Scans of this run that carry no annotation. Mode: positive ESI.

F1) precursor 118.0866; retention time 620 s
85.9469 34
118.0850 999

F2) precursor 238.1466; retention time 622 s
109.1018 207
131.0003 270
149.0105 481
153.9832 128
167.0229 650
205.1465 128
206.1296 116
217.1467 691
217.9015 128
226.1542 999

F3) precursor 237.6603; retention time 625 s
109.1007 228
131.0024 831
135.0829 143
149.0125 999
167.0214 317
185.0340 168
208.1336 287
217.1493 440
223.2807 143
226.1535 737

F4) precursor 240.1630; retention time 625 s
85.1035 154
131.0017 424
149.0118 688
166.9977 102
167.0226 357
208.1443 144
212.0728 67
215.0672 96
217.1468 821
226.1509 999

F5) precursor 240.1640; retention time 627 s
131.0015 207
137.1308 98
149.0100 149
167.0199 330
171.0630 109
192.9132 109
217.1501 400
226.1538 999
227.0724 211
229.1711 138

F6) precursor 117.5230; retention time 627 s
76.9329 999
94.9358 400

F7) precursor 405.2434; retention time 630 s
171.0396 18
211.0768 62
227.0701 80
243.1015 330
244.1036 47
304.1482 25
331.1635 18
335.1189 28
343.1872 19
405.2423 999

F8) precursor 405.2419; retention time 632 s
124.8336 17
211.0800 16
225.0868 19
227.0650 38
230.0909 18
243.1017 217
244.1046 22
331.1699 20
373.2143 29
405.2426 999

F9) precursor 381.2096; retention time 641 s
139.9910 129
153.0609 113
213.1327 117
271.0933 214
289.9787 185
310.8676 286
313.1437 999
314.1459 411
357.8182 161
371.3387 129

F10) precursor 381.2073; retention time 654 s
145.0990 177
158.1061 127
173.1275 123
243.1012 166
257.0854 550
263.1095 127
271.0956 195
313.1494 999
314.1472 308
379.3560 145

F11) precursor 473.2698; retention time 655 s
215.0330 49
215.0714 61
257.0829 55
259.0965 203
271.1002 93
313.1443 999
314.1461 198
417.1991 102
418.2225 113
473.2667 419

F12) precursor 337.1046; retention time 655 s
83.0450 73
178.0455 76
212.9158 69
229.0495 86
272.9029 109
317.6742 73
318.9756 69
334.8493 73
335.1595 76
337.1081 999

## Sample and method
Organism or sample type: Citrus sinensis
Mass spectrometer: maXis 4G
Preparation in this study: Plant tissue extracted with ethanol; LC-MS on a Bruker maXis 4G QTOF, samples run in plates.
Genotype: rootstock: Swingle
Hlb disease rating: 1
Material: Roots
Strain: Hamlin
Title: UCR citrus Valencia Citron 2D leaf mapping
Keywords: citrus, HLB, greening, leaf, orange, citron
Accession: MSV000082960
